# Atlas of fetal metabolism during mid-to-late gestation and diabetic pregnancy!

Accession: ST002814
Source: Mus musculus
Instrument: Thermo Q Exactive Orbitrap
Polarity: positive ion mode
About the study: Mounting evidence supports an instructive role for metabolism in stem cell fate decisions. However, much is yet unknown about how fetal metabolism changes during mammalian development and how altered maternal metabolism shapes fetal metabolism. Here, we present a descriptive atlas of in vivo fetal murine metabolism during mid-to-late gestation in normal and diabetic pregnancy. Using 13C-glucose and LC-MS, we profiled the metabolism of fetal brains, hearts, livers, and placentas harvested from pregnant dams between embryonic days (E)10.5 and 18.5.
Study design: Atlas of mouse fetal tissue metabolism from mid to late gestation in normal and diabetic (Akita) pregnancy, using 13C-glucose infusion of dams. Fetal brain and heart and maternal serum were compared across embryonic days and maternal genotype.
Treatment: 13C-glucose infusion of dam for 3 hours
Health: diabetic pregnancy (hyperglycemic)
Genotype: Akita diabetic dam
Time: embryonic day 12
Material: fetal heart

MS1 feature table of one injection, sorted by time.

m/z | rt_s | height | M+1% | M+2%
248.1697 | 240 | 4.1e4 | - | -
288.0914 | 240 | 3.7e4 | - | -
210.1137 | 240 | 2.6e4 | - | -
220.0847 | 240 | 2.6e4 | - | -
186.0761 | 240 | 2.5e4 | - | -
210.1028 | 240 | 2.2e4 | - | -
326.1457 | 240 | 2.1e4 | - | -
322.1023 | 240 | 1.9e4 | - | -
401.1016 | 240 | 1.7e4 | - | -
183.0417 | 240 | 1.4e4 | - | -
226.0821 | 243 | 1.8e5 | 13 | -
166.1101 | 243 | 1.7e5 | - | -
300.1204 | 243 | 1.4e5 | 10 | -
166.0805 | 243 | 9.6e4 | - | -
210.0502 | 243 | 7.9e4 | - | -
205.0473 | 243 | 6.7e4 | - | -
237.0867 | 243 | 6.1e4 | - | -
141.0658 | 243 | 5.9e4 | - | -
166.0768 | 243 | 5.6e4 | - | -
166.0581 | 243 | 4.8e4 | - | -
167.1143 | 243 | 4.1e4 | - | -
324.1286 | 243 | 3.9e4 | - | -
131.0703 | 243 | 3.4e4 | - | -
166.1156 | 243 | 3.3e4 | - | -
198.1335 | 243 | 3.3e4 | - | -
316.1366 | 243 | 2.6e4 | - | -
208.0639 | 243 | 2.6e4 | - | -
254.1231 | 243 | 2.3e4 | - | -
472.1809 | 243 | 2.2e4 | - | -
437.1693 | 243 | 2.1e4 | - | -
198.0431 | 243 | 2.1e4 | - | -
168.0689 | 243 | 2.0e4 | - | -
241.1280 | 243 | 1.9e4 | - | -
337.1961 | 243 | 1.8e4 | - | -
207.1128 | 243 | 1.8e4 | - | -
330.1453 | 243 | 1.4e4 | - | -
125.0599 | 243 | 1.3e4 | - | -
294.1544 | 246 | 1.8e5 | 25 | 14
150.0761 | 246 | 1.4e5 | - | -
192.0865 | 246 | 1.4e5 | - | -
298.1142 | 246 | 1.1e5 | 14 | -
270.1544 | 246 | 9.8e4 | - | -
188.0681 | 246 | 7.6e4 | - | -
300.1743 | 246 | 7.4e4 | - | -
149.0808 | 246 | 6.9e4 | - | -
302.1383 | 246 | 6.5e4 | - | -
331.1648 | 246 | 6.3e4 | - | -
149.0597 | 246 | 6.0e4 | - | -
404.2176 | 246 | 5.7e4 | 36 | -
103.0546 | 246 | 5.2e4 | - | -
152.0376 | 246 | 5.0e4 | - | -
329.0839 | 246 | 3.9e4 | - | -
137.0983 | 246 | 3.5e4 | - | -
311.1504 | 246 | 3.4e4 | - | -
190.0862 | 246 | 3.2e4 | - | -
212.1162 | 246 | 2.9e4 | - | -
447.3581 | 246 | 2.8e4 | - | -
345.1111 | 246 | 2.7e4 | - | -
167.0685 | 246 | 2.6e4 | - | -
202.0143 | 246 | 2.6e4 | - | -
336.1920 | 246 | 2.5e4 | - | -
189.0869 | 246 | 2.4e4 | - | -
167.0328 | 246 | 2.3e4 | - | -
171.1378 | 246 | 2.2e4 | - | -
462.1899 | 246 | 2.1e4 | - | -
182.0481 | 246 | 2.0e4 | - | -
263.1100 | 246 | 1.9e4 | - | -
548.2958 | 246 | 1.7e4 | - | -
246.1447 | 246 | 1.5e4 | - | -
248.0640 | 246 | 1.5e4 | - | -
160.0968 | 250 | 2.0e5 | 12 | -
265.1391 | 250 | 2.0e5 | 11 | -
114.0553 | 250 | 1.5e5 | - | -
166.0641 | 250 | 1.2e5 | - | -
166.0934 | 250 | 9.9e4 | - | -
216.1230 | 250 | 8.3e4 | - | -
166.0919 | 250 | 7.0e4 | - | -
446.2186 | 250 | 6.9e4 | - | -
328.1768 | 250 | 6.8e4 | - | -
167.0834 | 250 | 6.7e4 | - | -
302.1594 | 250 | 6.6e4 | - | -
400.1608 | 250 | 6.1e4 | - | -
333.1323 | 250 | 3.8e4 | - | -
137.0755 | 250 | 2.8e4 | - | -
406.1332 | 250 | 2.7e4 | - | -
83.0497 | 250 | 2.7e4 | - | -
137.0863 | 250 | 2.6e4 | - | -
476.2291 | 250 | 2.6e4 | - | -
137.0381 | 250 | 2.5e4 | - | -
276.1438 | 250 | 2.5e4 | - | -
131.0492 | 250 | 2.5e4 | - | -
244.0634 | 250 | 2.1e4 | - | -
71.0498 | 250 | 2.1e4 | - | -
115.1233 | 250 | 2.0e4 | - | -
781.2537 | 250 | 1.7e4 | - | -
259.0780 | 250 | 1.7e4 | - | -
183.0765 | 250 | 1.7e4 | - | -
159.0628 | 253 | 1.6e5 | - | -
281.1400 | 253 | 1.2e5 | - | -
258.0808 | 253 | 9.7e4 | - | -
101.0601 | 253 | 8.5e4 | - | -
166.1424 | 253 | 5.5e4 | - | -
166.0975 | 253 | 2.7e4 | - | -
327.1807 | 253 | 2.0e4 | - | -
293.0468 | 253 | 1.8e4 | - | -
263.0362 | 253 | 1.6e4 | - | -
298.1666 | 256 | 1.3e5 | 15 | -
212.0630 | 256 | 8.6e4 | - | -
302.1247 | 256 | 7.7e4 | - | -
252.1246 | 256 | 6.9e4 | - | -
166.0501 | 256 | 4.4e4 | - | -
303.1215 | 256 | 4.1e4 | - | -
129.1025 | 256 | 3.4e4 | - | -
156.0291 | 256 | 2.0e4 | - | -
163.1068 | 256 | 2.0e4 | - | -
154.0853 | 256 | 1.7e4 | - | -
174.1277 | 256 | 1.2e4 | - | -
383.2050 | 256 | 1.2e4 | - | -
174.0761 | 259 | 1.2e5 | - | -
227.1388 | 259 | 4.3e4 | - | -
254.1403 | 259 | 4.3e4 | - | -
212.0542 | 259 | 2.8e4 | - | -
330.0594 | 259 | 2.6e4 | - | -
257.0846 | 259 | 2.4e4 | - | -
421.1373 | 259 | 2.2e4 | - | -
255.1345 | 259 | 2.2e4 | - | -
352.1237 | 259 | 2.0e4 | - | -
251.1284 | 259 | 1.8e4 | - | -
164.0376 | 262 | 1.8e5 | - | -
132.0956 | 262 | 9.1e4 | - | -
212.1054 | 262 | 8.5e4 | - | -
412.2342 | 262 | 6.6e4 | - | -
180.0689 | 262 | 6.3e4 | - | -
240.1089 | 262 | 5.8e4 | - | -
293.1340 | 262 | 4.4e4 | - | -
212.0120 | 262 | 3.9e4 | - | -
212.1086 | 262 | 3.7e4 | - | -
85.0279 | 262 | 3.3e4 | - | -
132.0800 | 262 | 3.1e4 | - | -
350.1444 | 262 | 3.1e4 | - | -
450.1900 | 262 | 2.5e4 | - | -
264.1075 | 262 | 1.7e4 | - | -
103.0506 | 262 | 1.7e4 | - | -
169.0608 | 262 | 1.6e4 | - | -
201.0869 | 262 | 1.6e4 | - | -
186.2216 | 262 | 1.2e4 | - | -
132.1171 | 265 | 1.7e5 | - | -
268.1752 | 265 | 1.5e5 | - | -
200.1758 | 265 | 1.2e5 | - | -
120.1021 | 265 | 8.3e4 | - | -
132.1226 | 265 | 6.8e4 | - | -
204.1639 | 265 | 4.9e4 | - | -
384.0676 | 265 | 3.9e4 | - | -
117.1389 | 265 | 3.4e4 | - | -
437.1121 | 265 | 2.8e4 | - | -
175.0017 | 265 | 2.6e4 | - | -
372.1487 | 265 | 2.4e4 | - | -
212.1116 | 265 | 2.4e4 | - | -
339.6206 | 265 | 2.1e4 | - | -
267.1337 | 265 | 2.1e4 | - | -
438.1964 | 265 | 2.0e4 | - | -
480.1616 | 265 | 1.7e4 | - | -
442.2446 | 265 | 1.6e4 | - | -
196.0802 | 265 | 1.5e4 | - | -
422.1837 | 265 | 1.5e4 | - | -
171.0882 | 265 | 1.1e4 | - | -
197.1133 | 268 | 2.3e5 | - | -
268.1397 | 268 | 2.0e5 | 13 | -
193.0947 | 268 | 1.5e5 | - | -
132.0978 | 268 | 1.5e5 | - | -
132.1419 | 268 | 9.8e4 | - | -
132.1087 | 268 | 7.1e4 | - | -
159.0278 | 268 | 6.3e4 | - | -
221.0920 | 268 | 6.3e4 | - | -
382.2001 | 268 | 5.5e4 | - | -
204.0855 | 268 | 4.7e4 | - | -
201.1234 | 268 | 2.4e4 | - | -
150.1126 | 268 | 1.9e4 | - | -
311.1266 | 268 | 1.7e4 | - | -
384.2208 | 268 | 1.1e4 | - | -
445.1645 | 272 | 8.3e4 | - | -
295.1497 | 272 | 7.4e4 | - | -
573.1733 | 272 | 5.9e4 | - | -
217.0681 | 272 | 2.5e4 | - | -
387.1533 | 272 | 2.5e4 | - | -
144.0822 | 272 | 2.2e4 | - | -
252.0481 | 272 | 2.1e4 | - | -
342.1697 | 272 | 2.0e4 | - | -
132.0849 | 275 | 2.5e5 | - | -
231.0739 | 275 | 1.5e5 | 12 | -
76.0764 | 275 | 1.1e5 | - | -
192.0655 | 275 | 9.2e4 | - | -
420.1795 | 275 | 7.3e4 | - | -
134.1087 | 275 | 5.6e4 | - | -
176.0658 | 275 | 5.0e4 | - | -
201.1960 | 275 | 4.4e4 | - | -
204.1468 | 275 | 3.5e4 | - | -
136.0757 | 275 | 3.3e4 | - | -
127.1232 | 275 | 3.3e4 | - | -
231.1079 | 275 | 3.1e4 | - | -
